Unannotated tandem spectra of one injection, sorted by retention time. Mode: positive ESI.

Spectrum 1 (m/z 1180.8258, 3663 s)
457.3597: 9; 498.3131: 7; 574.3875: 10; 585.3690: 8; 677.5590: 6; 692.8443: 13; 693.8899: 48; 694.8091: 100; 838.9071: 12; 840.8212: 12; 848.6962: 17; 856.7821: 83; 900.7970: 17; 1019.0216: 7; 1040.2046: 7; 1093.2029: 14; 1163.0293: 39; 1165.1073: 7

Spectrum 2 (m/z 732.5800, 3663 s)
184.0153: 14; 339.2924: 5; 340.3083: 7; 341.2921: 3; 364.2753: 86; 365.2757: 100; 366.2536: 46; 367.3175: 23; 368.3120: 35; 369.3228: 19; 391.2915: 4; 392.2873: 26; 393.3106: 34; 394.2925: 17; 419.3110: 4; 591.5802: 4; 713.6204: 18; 714.6438: 36

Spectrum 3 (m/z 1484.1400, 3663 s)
363.2576: 6; 364.2946: 10; 367.3647: 5; 391.3060: 1; 392.2844: 30; 589.6435: 8; 613.6188: 8; 712.7072: 2; 729.4570: 2; 730.6290: 46; 736.6570: 4; 752.8382: 3; 754.5383: 100; 780.6740: 3; 952.9054: 3; 976.9098: 11; 980.9249: 17; 1005.0291: 5

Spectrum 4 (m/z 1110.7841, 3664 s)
489.4296: 13; 508.3806: 16; 625.1156: 26; 720.8965: 14; 776.7035: 13; 786.8068: 14; 788.1027: 15; 951.9128: 25; 973.9604: 17; 1023.2919: 23; 1065.0292: 25; 1074.7784: 65; 1078.7272: 12; 1083.0396: 22; 1093.1129: 100; 1094.3153: 14; 1096.2531: 17; 1102.2499: 52

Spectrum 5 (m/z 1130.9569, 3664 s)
97.0282: 2; 127.0389: 2; 145.0490: 1; 252.2680: 10; 264.2682: 100; 266.2843: 2; 278.2836: 11; 280.3001: 3; 282.2788: 13; 292.2993: 22; 296.2957: 2; 310.3101: 3; 614.6204: 3; 626.6264: 5; 628.6379: 9; 644.6328: 9; 968.7031: 3; 976.0327: 1

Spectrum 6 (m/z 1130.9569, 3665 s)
264.2792: 22; 278.2906: 3; 292.2924: 7; 422.4730: 2; 614.7944: 3; 626.6879: 73; 627.4611: 1; 628.7222: 12; 644.7589: 100; 645.6353: 3; 788.8446: 1; 806.7756: 19; 968.8325: 49; 969.8732: 2; 1113.0771: 1

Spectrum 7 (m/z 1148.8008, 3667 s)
509.5178: 17; 523.7891: 20; 544.5274: 31; 562.2512: 25; 564.3559: 16; 643.7902: 19; 660.6680: 28; 661.6341: 68; 662.7341: 66; 824.7614: 24; 898.6748: 20; 969.0186: 14; 986.8044: 100; 1000.9780: 17; 1008.0258: 24; 1088.9872: 21; 1130.9882: 57; 1131.5956: 14

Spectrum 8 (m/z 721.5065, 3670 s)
184.0293: 100; 185.0638: 8; 274.1821: 7; 353.4250: 6; 371.0490: 5; 482.5302: 5; 484.3685: 8; 565.6136: 14; 566.7594: 8; 578.6105: 8; 580.0369: 12; 580.7363: 21; 661.6864: 8; 663.5607: 6; 664.5011: 8; 665.6392: 6; 703.8439: 15; 704.7574: 7

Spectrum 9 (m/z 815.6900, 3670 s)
184.0488: 100; 185.0073: 26; 186.0219: 8; 630.6669: 1; 797.0477: 2; 797.7761: 27; 798.6591: 1

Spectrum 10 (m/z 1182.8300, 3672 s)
507.2656: 41; 556.2990: 18; 580.2967: 23; 675.3026: 19; 677.7664: 66; 678.8710: 27; 694.6890: 100; 696.8494: 35; 762.7260: 19; 857.8691: 51; 859.4398: 22; 945.5278: 40; 994.7751: 41; 1020.9092: 56; 1022.0161: 55; 1079.0149: 23; 1127.8688: 19; 1164.9542: 91

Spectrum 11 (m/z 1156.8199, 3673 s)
333.1560: 7; 457.5353: 7; 494.5459: 9; 513.4334: 13; 598.4684: 11; 607.4512: 6; 669.8563: 26; 670.8200: 24; 686.4764: 7; 794.8031: 20; 975.5714: 18; 994.7135: 100; 995.9844: 23; 1026.5715: 7; 1073.9064: 16; 1122.2670: 10; 1138.7870: 27; 1139.4933: 7

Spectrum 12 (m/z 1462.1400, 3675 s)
339.2815: 12; 340.3097: 10; 364.2488: 7; 365.3170: 5; 392.2307: 43; 393.2754: 30; 394.3347: 5; 589.6836: 13; 590.6371: 11; 591.7258: 13; 713.6155: 7; 730.5706: 77; 731.5985: 100; 732.6256: 69; 955.0265: 6; 981.1827: 7; 981.9840: 27; 982.9475: 30

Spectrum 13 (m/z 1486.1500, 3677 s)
339.3234: 8; 367.3565: 10; 390.3509: 25; 392.2476: 19; 418.3336: 4; 589.5992: 10; 615.6594: 13; 712.6295: 4; 730.6237: 63; 731.6491: 4; 738.7676: 6; 754.6603: 7; 755.6404: 13; 756.6546: 100; 978.8217: 20; 1006.0367: 3; 1006.9784: 28; 1345.4158: 3

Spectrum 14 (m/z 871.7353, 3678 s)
184.0152: 2; 492.4559: 1; 507.4986: 1; 571.8251: 1; 685.7275: 10; 686.6753: 100; 687.6129: 2; 688.6287: 3; 709.7322: 3; 730.8240: 2; 799.4124: 1; 800.6891: 1; 811.8279: 5; 812.8105: 7; 813.8124: 4; 837.0300: 1; 853.6953: 12; 854.7844: 2

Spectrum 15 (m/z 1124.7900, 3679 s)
315.1932: 14; 330.2326: 12; 456.2461: 9; 504.4670: 14; 522.4283: 100; 538.4818: 9; 563.2834: 14; 617.3362: 12; 638.0769: 17; 765.8167: 17; 770.6224: 9; 918.1948: 15; 1012.8801: 9; 1027.1395: 9; 1059.0924: 17; 1063.3834: 9; 1106.7667: 70; 1107.8674: 10

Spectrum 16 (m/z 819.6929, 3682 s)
184.0451: 100; 185.0115: 14; 635.5643: 4; 679.6351: 41; 697.6870: 4; 757.3632: 3; 760.8584: 1; 761.6614: 10; 777.6582: 49; 790.7002: 5; 802.7706: 10

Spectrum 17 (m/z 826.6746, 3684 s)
184.0430: 15; 184.9801: 2; 641.6232: 2; 643.7095: 2; 657.7759: 1; 683.6837: 7; 684.7166: 14; 685.7048: 100; 686.6760: 2; 766.7640: 5; 767.6897: 26; 768.7922: 4; 797.1631: 2; 797.8936: 2; 808.7830: 7

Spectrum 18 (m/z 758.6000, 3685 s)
95.0854: 1; 184.0731: 100; 339.2890: 10; 340.2925: 15; 341.2952: 7; 367.3206: 22; 368.3238: 39; 369.3269: 25; 390.2762: 4; 391.2798: 6; 392.2828: 4; 393.3355: 3; 394.3391: 5; 395.3423: 4; 418.3072: 1; 419.3099: 2; 420.3146: 2; 617.5872: 4

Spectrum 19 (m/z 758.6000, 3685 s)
184.0697: 23; 339.3362: 5; 340.3185: 7; 364.3412: 9; 365.3147: 12; 366.3018: 6; 367.3589: 14; 368.3675: 23; 369.3537: 16; 390.3334: 66; 391.3175: 100; 392.3095: 54; 393.2811: 5; 418.3395: 20; 419.3699: 41; 420.3590: 25; 617.6066: 44; 740.6504: 44

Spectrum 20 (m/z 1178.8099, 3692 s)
586.7751: 7; 603.4188: 9; 611.9819: 5; 674.7565: 10; 692.7943: 11; 822.6890: 5; 864.4011: 5; 890.2897: 5; 1015.0797: 8; 1015.8984: 10; 1016.9069: 100; 1017.9373: 18; 1158.8591: 12; 1161.0167: 19

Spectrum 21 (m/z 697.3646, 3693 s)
305.2887: 8; 311.2824: 47; 312.2625: 10; 322.7000: 2; 323.3136: 51; 339.9792: 15; 438.5028: 2; 566.6784: 2; 577.6591: 4; 578.5708: 3; 638.7690: 1; 639.7224: 1; 641.5469: 3; 660.7429: 10; 661.6810: 6; 678.7233: 100; 679.6932: 65; 680.3649: 34

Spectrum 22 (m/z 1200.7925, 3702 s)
347.0945: 2; 365.1047: 1; 509.1470: 3; 527.1566: 2; 646.3782: 1; 808.4261: 1; 836.4585: 1; 876.6873: 4; 1038.7411: 63; 1039.7368: 6; 1200.7950: 100

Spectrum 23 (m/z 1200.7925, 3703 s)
1038.8809: 100; 1039.8947: 38

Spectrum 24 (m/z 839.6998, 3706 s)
184.0182: 100; 207.9090: 1; 469.5438: 6; 470.5554: 2; 632.6487: 2; 654.6102: 2; 656.7470: 6; 752.6268: 2; 762.6093: 4; 779.6211: 7; 780.6481: 97; 781.5297: 2; 792.6007: 6; 820.9668: 1; 821.7848: 30; 822.6542: 1

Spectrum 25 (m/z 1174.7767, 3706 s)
1012.8798: 100; 1013.8848: 39

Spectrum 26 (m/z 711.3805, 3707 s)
264.3057: 3; 292.2921: 3; 311.3412: 2; 319.3378: 19; 337.3343: 100; 340.0166: 23; 370.3844: 2; 411.3753: 5; 412.4089: 3; 437.3372: 3; 577.6194: 9; 578.6777: 5; 586.7129: 3; 591.6578: 2; 612.6476: 7; 613.7295: 4; 692.8104: 13; 694.2526: 69

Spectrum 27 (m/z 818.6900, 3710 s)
184.0463: 82; 185.0530: 14; 186.1690: 2; 631.7458: 4; 632.6724: 5; 633.6448: 100; 634.6012: 4; 656.8827: 1; 663.4432: 2; 677.7599: 3; 695.5573: 2; 720.6139: 1; 759.6985: 2; 775.5532: 2; 800.7231: 28

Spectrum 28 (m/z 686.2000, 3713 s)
149.0447: 48; 167.0552: 17; 221.0842: 43; 225.0428: 43; 239.0946: 28; 285.0092: 25; 299.0613: 20; 341.0174: 40; 342.0175: 23; 343.0154: 41; 355.0697: 52; 356.0703: 29; 357.0672: 58; 359.0282: 91; 360.0285: 49; 361.0257: 100; 429.0882: 21; 431.0862: 44

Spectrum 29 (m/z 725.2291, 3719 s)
361.2846: 9; 364.2831: 32; 365.1968: 12; 386.3101: 18; 390.3855: 16; 425.3014: 12; 451.3869: 8; 459.4209: 11; 577.7439: 21; 627.6381: 25; 666.5778: 27; 667.6216: 7; 669.6472: 14; 681.5153: 100; 682.5680: 60; 706.6866: 52; 707.6497: 43; 708.5259: 11

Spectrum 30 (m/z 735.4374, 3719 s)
184.0684: 25; 185.1068: 2; 265.2753: 1; 322.0030: 23; 322.6641: 2; 361.3726: 36; 371.1034: 1; 378.1499: 2; 379.3861: 100; 380.1605: 2; 467.3670: 3; 593.6256: 3; 594.6754: 2; 615.5181: 5; 637.6938: 8; 716.8293: 4; 717.8143: 13; 718.4757: 35

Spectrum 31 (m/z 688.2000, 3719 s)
149.0446: 38; 221.0839: 28; 223.0800: 25; 225.0428: 29; 227.0390: 22; 239.0945: 20; 287.0060: 21; 343.0144: 46; 356.0701: 21; 357.0669: 58; 358.0671: 27; 359.0320: 30; 360.0280: 40; 361.0253: 100; 362.0258: 41; 363.0232: 47; 431.0859: 31; 433.0836: 28

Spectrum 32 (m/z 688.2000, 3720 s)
341.0805: 5; 342.0788: 6; 343.0567: 16; 344.0692: 6; 345.1340: 7; 355.1694: 5; 356.1449: 8; 357.1190: 18; 358.0839: 8; 359.0860: 10; 429.1494: 17; 430.1786: 29; 431.1563: 100; 432.1439: 62; 433.1295: 90; 433.9543: 3; 669.7399: 5; 670.9918: 7

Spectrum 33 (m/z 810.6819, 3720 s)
124.9990: 2; 146.9815: 33; 184.0730: 100; 195.0311: 2; 196.0364: 2; 205.8408: 2; 207.9977: 26; 252.2682: 4; 264.2682: 18; 265.2719: 2; 603.5312: 3; 605.5440: 12; 625.5174: 3; 626.5840: 7; 627.5902: 50; 669.5724: 2; 751.4643: 2; 751.5862: 26

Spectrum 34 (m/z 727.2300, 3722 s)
337.3055: 4; 363.2513: 25; 364.3217: 100; 365.3413: 21; 388.2939: 7; 390.3051: 26; 391.3307: 6; 392.3409: 5; 475.3370: 4; 586.6541: 3; 596.7998: 3; 667.6245: 5; 668.5657: 3; 669.6575: 3; 683.6421: 7; 684.6230: 4; 708.6042: 21; 709.6597: 16

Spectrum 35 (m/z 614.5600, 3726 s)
95.0851: 5; 132.1384: 5; 161.1293: 3; 227.2004: 4; 250.2533: 14; 252.2676: 10; 262.2525: 16; 264.2680: 100; 265.2719: 21; 266.2828: 6; 282.2783: 14; 292.2999: 16; 355.2825: 4; 357.0697: 7; 358.0684: 4; 359.0652: 4; 483.5329: 24; 596.5851: 25

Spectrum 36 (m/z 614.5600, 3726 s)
264.2587: 16; 265.2098: 8; 266.2210: 5; 313.2156: 20; 314.2453: 35; 315.2827: 22; 339.2538: 16; 340.2658: 36; 341.2552: 31; 355.3007: 6; 357.0643: 4; 453.4408: 4; 483.5746: 8; 578.6453: 4; 579.5572: 88; 595.7811: 17; 596.7040: 65; 597.5897: 100

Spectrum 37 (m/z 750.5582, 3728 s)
184.0350: 16; 361.3660: 8; 364.3974: 5; 390.3000: 46; 412.3237: 9; 451.3414: 13; 453.3703: 5; 603.7075: 9; 609.6288: 21; 626.7152: 62; 627.6113: 6; 652.6978: 5; 663.6344: 9; 692.7089: 4; 707.5573: 100; 715.7266: 5; 732.7526: 25; 733.7192: 6

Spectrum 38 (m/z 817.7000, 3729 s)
184.0881: 100; 185.0614: 22; 186.0589: 6; 631.6917: 1; 632.6962: 11; 654.8644: 2; 655.7204: 8; 799.7776: 14

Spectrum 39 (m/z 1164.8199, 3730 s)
292.3480: 14; 379.4111: 10; 556.4998: 21; 560.6874: 15; 582.3884: 31; 588.4456: 14; 660.8852: 10; 733.5013: 13; 840.8425: 10; 945.1240: 15; 1003.0007: 12; 1051.8909: 16; 1092.5786: 17; 1104.6719: 11; 1119.2767: 26; 1125.1694: 9; 1146.9456: 27; 1164.8204: 100

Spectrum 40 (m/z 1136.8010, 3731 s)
620.8656: 7; 630.8232: 28; 631.7829: 63; 632.7472: 100; 633.6527: 6; 634.8125: 11; 648.7314: 35; 649.7120: 72; 650.6932: 84; 794.8986: 12; 811.9747: 7; 812.8599: 19; 955.9550: 8; 973.9839: 20; 975.0455: 39; 1077.0969: 6; 1119.0746: 41; 1128.3292: 8

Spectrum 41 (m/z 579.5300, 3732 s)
135.0600: 13; 137.0399: 9; 149.1425: 8; 151.0699: 9; 165.1414: 9; 239.2198: 52; 240.2020: 43; 247.2130: 23; 248.2141: 23; 265.2410: 98; 266.2421: 100; 267.2004: 13; 313.2802: 18; 314.2680: 21; 321.2889: 21; 322.2873: 27; 504.5426: 20; 560.7042: 24

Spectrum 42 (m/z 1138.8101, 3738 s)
414.3098: 14; 556.1451: 60; 649.6982: 17; 650.7206: 56; 651.6191: 39; 697.6315: 11; 814.9515: 35; 836.4324: 19; 880.6774: 18; 898.5116: 27; 953.1222: 18; 955.2334: 11; 957.6016: 13; 966.8168: 19; 1021.2776: 13; 1104.3162: 16; 1120.7505: 100; 1122.0609: 12

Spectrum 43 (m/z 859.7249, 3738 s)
184.0057: 100; 673.7781: 2; 674.6840: 13; 801.7263: 3; 841.7418: 13

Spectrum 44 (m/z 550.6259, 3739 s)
284.2946: 100

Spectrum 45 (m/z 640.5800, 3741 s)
264.2681: 100; 282.2783: 7; 283.2631: 18; 292.2994: 25; 296.3307: 36; 299.3185: 9; 311.2941: 16; 436.4872: 5; 464.5176: 6; 468.4774: 29; 482.4914: 21; 496.5078: 22; 510.5242: 21; 524.5377: 19; 538.5558: 15; 552.5699: 8; 622.5936: 28; 622.6722: 18

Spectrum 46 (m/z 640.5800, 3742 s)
264.2592: 23; 283.2770: 9; 292.3363: 8; 296.3388: 12; 339.2932: 30; 340.3021: 58; 341.2806: 36; 468.5587: 16; 482.4817: 8; 496.5421: 11; 510.5927: 11; 524.6393: 9; 538.6082: 8; 604.7567: 9; 605.6154: 64; 621.6829: 15; 622.6892: 100; 623.6027: 75

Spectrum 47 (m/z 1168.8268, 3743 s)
537.8607: 12; 542.5388: 17; 646.6753: 18; 682.7872: 50; 795.0762: 14; 831.1079: 37; 844.9209: 28; 953.4456: 20; 967.1812: 13; 988.7993: 15; 1006.8676: 37; 1028.0455: 15; 1070.2601: 12; 1087.9540: 41; 1107.1782: 20; 1124.9784: 12; 1151.0651: 100; 1153.4283: 13

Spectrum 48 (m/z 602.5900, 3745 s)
252.2682: 11; 264.2682: 100; 282.2788: 20; 572.5771: 2; 584.5757: 4; 602.5856: 7

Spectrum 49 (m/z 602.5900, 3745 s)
247.2500: 2; 252.2457: 2; 264.2919: 80; 265.2438: 4; 282.2902: 7; 321.3020: 1; 338.3550: 3; 380.3696: 2; 572.6450: 16; 584.6267: 100; 585.4120: 5

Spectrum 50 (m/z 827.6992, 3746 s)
184.0211: 100; 686.6646: 11; 768.6533: 3; 809.7506: 26

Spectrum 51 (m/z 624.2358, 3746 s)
149.0446: 49; 167.0552: 18; 207.0315: 3; 209.0111: 5; 221.0841: 100; 225.0426: 83; 227.0219: 5; 239.0947: 63; 281.0506: 20; 285.0088: 2; 295.1028: 44; 296.3303: 2; 299.0612: 38; 313.1129: 9; 355.0693: 9; 359.0279: 4; 369.1214: 14; 606.6542: 4

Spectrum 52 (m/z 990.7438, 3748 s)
386.1889: 18; 437.4554: 23; 530.5206: 12; 547.5446: 100; 595.5946: 34; 628.6989: 19; 648.7441: 12; 653.4589: 19; 666.6647: 12; 722.7185: 9; 810.7776: 11; 856.0769: 8; 882.9624: 9; 930.9357: 8; 932.5161: 35; 957.3175: 11; 972.9640: 53; 981.9042: 11

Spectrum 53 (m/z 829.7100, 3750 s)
184.0851: 100; 185.0551: 25; 186.0358: 9; 644.7518: 3; 688.7289: 4; 769.8783: 2; 770.7157: 3; 810.9310: 2; 811.8074: 33

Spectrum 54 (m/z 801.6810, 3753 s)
184.0160: 100; 184.9801: 14; 659.7072: 3; 660.6952: 5; 661.6770: 41; 759.6567: 2; 784.7545: 25

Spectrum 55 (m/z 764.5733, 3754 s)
102.1275: 7; 146.9813: 6; 184.0728: 12; 185.0764: 4; 186.0772: 2; 266.2837: 3; 292.2976: 2; 294.3148: 100; 448.3185: 1; 465.3555: 2; 640.5986: 22

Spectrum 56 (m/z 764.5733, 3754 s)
184.0001: 4; 294.3051: 50; 296.3231: 2; 448.4316: 3; 465.3068: 9; 467.4359: 3; 579.5959: 8; 603.6249: 3; 618.7933: 3; 640.6637: 100; 641.6212: 3; 665.5778: 4; 666.6367: 3; 677.5939: 2; 721.6464: 6; 746.1041: 3; 746.8622: 4; 747.6281: 4

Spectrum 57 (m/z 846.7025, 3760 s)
110.1360: 1; 124.9993: 2; 126.0551: 1; 146.9820: 2; 161.1040: 1; 184.0730: 100; 185.0768: 13; 185.9521: 1; 186.0780: 3; 314.1953: 1; 341.3016: 2; 359.1928: 1; 399.2033: 2; 661.6082: 11; 672.9044: 1; 693.6905: 2; 705.5766: 3; 787.5566: 3

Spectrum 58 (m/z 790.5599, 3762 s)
124.9995: 3; 146.9814: 4; 184.0730: 100; 185.0766: 23; 186.0775: 9; 321.3322: 1; 606.5516: 3; 650.6387: 1; 667.6180: 17

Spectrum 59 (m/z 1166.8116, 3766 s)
556.3413: 28; 582.4697: 100; 662.7800: 43; 680.7706: 32; 806.8551: 35; 820.7711: 17; 842.9445: 37; 900.7721: 18; 969.9430: 19; 985.8699: 21; 1048.9791: 29; 1075.2454: 18; 1082.1193: 19; 1092.2135: 37; 1106.8561: 33; 1135.7504: 24; 1149.0043: 65; 1149.9933: 75

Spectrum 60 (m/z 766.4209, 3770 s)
264.3047: 14; 294.3022: 26; 295.2847: 27; 467.3707: 11; 482.5453: 12; 586.6456: 31; 616.7347: 9; 625.6702: 52; 640.7409: 12; 641.6510: 100; 642.6245: 57; 707.5243: 34; 723.0012: 21; 723.6227: 79; 731.3879: 9; 747.8069: 8; 748.6661: 22; 749.5474: 29

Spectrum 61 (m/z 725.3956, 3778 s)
333.3813: 24; 340.0553: 21; 350.1001: 1; 351.3797: 100; 352.0201: 4; 706.3040: 1; 707.0099: 1; 708.3029: 56; 709.2042: 1

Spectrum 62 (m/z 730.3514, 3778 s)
183.9798: 2; 339.2809: 26; 340.3300: 3; 353.4325: 2; 364.2376: 21; 365.2448: 3; 366.3209: 1; 367.3232: 5; 390.3214: 13; 391.2999: 15; 392.2915: 100; 393.4033: 1; 588.7636: 1; 589.6015: 4; 711.6963: 6; 712.6096: 21; 713.4033: 2

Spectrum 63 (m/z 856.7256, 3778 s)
184.0287: 13; 671.7144: 8; 673.7833: 3; 676.7671: 1; 694.7516: 100; 695.6746: 3; 769.6954: 1; 796.7670: 4; 797.7162: 38; 798.8490: 1; 813.5244: 2; 821.9310: 1; 838.8000: 5

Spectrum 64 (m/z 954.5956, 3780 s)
603.7502: 12; 623.3549: 12; 760.7192: 14; 847.5243: 30; 853.8947: 11; 859.6151: 29; 869.7262: 28; 870.7660: 12; 877.5979: 27; 891.6447: 13; 893.7228: 20; 894.7799: 100; 896.7756: 25; 907.6410: 17; 918.7781: 26; 936.1901: 32; 936.9547: 46; 937.9139: 20

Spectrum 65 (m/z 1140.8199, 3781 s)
438.7427: 11; 488.3271: 13; 496.7991: 12; 554.5001: 15; 556.4128: 74; 562.3254: 13; 582.4490: 41; 654.8398: 18; 672.7479: 16; 830.6313: 14; 899.9517: 12; 1055.7842: 95; 1065.3668: 19; 1080.8827: 23; 1082.9762: 28; 1104.6078: 12; 1111.0653: 22; 1123.0554: 100

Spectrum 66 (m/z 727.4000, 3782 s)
333.3329: 26; 334.3684: 17; 335.3400: 15; 340.0417: 20; 340.9742: 10; 341.9839: 17; 351.3061: 89; 352.3490: 71; 353.3719: 51; 363.3459: 3; 364.3338: 10; 365.3461: 3; 390.3127: 4; 453.4803: 4; 683.5680: 2; 707.7925: 3; 709.2385: 54; 710.3976: 100

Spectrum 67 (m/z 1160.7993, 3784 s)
998.8505: 100; 999.8583: 32

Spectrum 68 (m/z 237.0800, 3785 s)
116.9678: 88; 134.9783: 10; 152.9888: 3; 195.0357: 100; 237.0827: 6

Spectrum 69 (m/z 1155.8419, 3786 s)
429.2176: 14; 553.6274: 10; 580.6425: 10; 601.4637: 15; 620.5480: 13; 821.7374: 9; 835.7318: 17; 873.8237: 11; 943.9365: 21; 994.9878: 100; 1025.9929: 16; 1039.0691: 12; 1095.7299: 17; 1096.4907: 12; 1099.8187: 13; 1120.0586: 14; 1123.8265: 16; 1137.9213: 25

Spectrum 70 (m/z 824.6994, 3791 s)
104.1069: 1; 120.9657: 1; 124.9994: 3; 146.9815: 11; 164.0077: 2; 184.0729: 100; 207.9974: 1; 264.2679: 1; 292.2989: 1; 601.6089: 2; 619.6088: 1; 640.6005: 7; 641.6020: 53; 683.5901: 2; 764.5981: 1; 765.5933: 20

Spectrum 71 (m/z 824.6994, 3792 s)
184.0307: 7; 641.7122: 4; 644.7211: 3; 662.7155: 2; 683.6664: 23; 684.4520: 1; 764.7218: 9; 765.6808: 100; 766.6873: 1; 781.7131: 2; 806.7828: 12; 807.8184: 1

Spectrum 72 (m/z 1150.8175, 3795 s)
521.3471: 22; 522.4860: 20; 529.4789: 18; 545.4437: 11; 546.4807: 14; 547.4110: 91; 548.4108: 100; 646.7607: 20; 663.9128: 17; 664.8140: 54; 843.7507: 16; 852.6409: 11; 869.6400: 16; 897.0073: 11; 988.9554: 25; 1107.0841: 13; 1133.0453: 82; 1133.8217: 14

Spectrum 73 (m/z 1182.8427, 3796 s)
478.5492: 6; 596.5134: 6; 696.6997: 29; 797.4749: 7; 844.6454: 7; 858.8633: 16; 875.1617: 11; 926.8103: 8; 1002.7798: 10; 1021.1968: 12; 1118.8318: 6; 1123.1024: 19; 1136.0547: 6; 1139.4075: 13; 1140.1517: 8; 1165.1324: 38; 1165.8698: 11; 1182.8589: 100

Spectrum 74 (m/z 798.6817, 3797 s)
184.0555: 13; 340.0517: 2; 358.0733: 2; 378.3420: 1; 391.1881: 1; 392.3270: 2; 393.4153: 1; 396.4382: 2; 406.3616: 2; 618.7462: 3; 636.7569: 3; 657.6589: 100; 658.6517: 3; 739.5492: 10; 755.6473: 3; 765.6606: 3; 780.7603: 15; 781.6808: 2

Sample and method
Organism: Homo sapiens
MS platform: LTQ Orbitrap Velos
Run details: method: lipidomics, positive mode, LTQ Orbitrap Velos, HSS T3 column; treatment: icMERS-CoV infection; material: primary human airway epithelial cells; time: 0 h; extract: MPLEx chloroform/methanol, organic phase
Study: Primary human airway epithelial cells lipidome response to an icMERS coronavirus
Tags: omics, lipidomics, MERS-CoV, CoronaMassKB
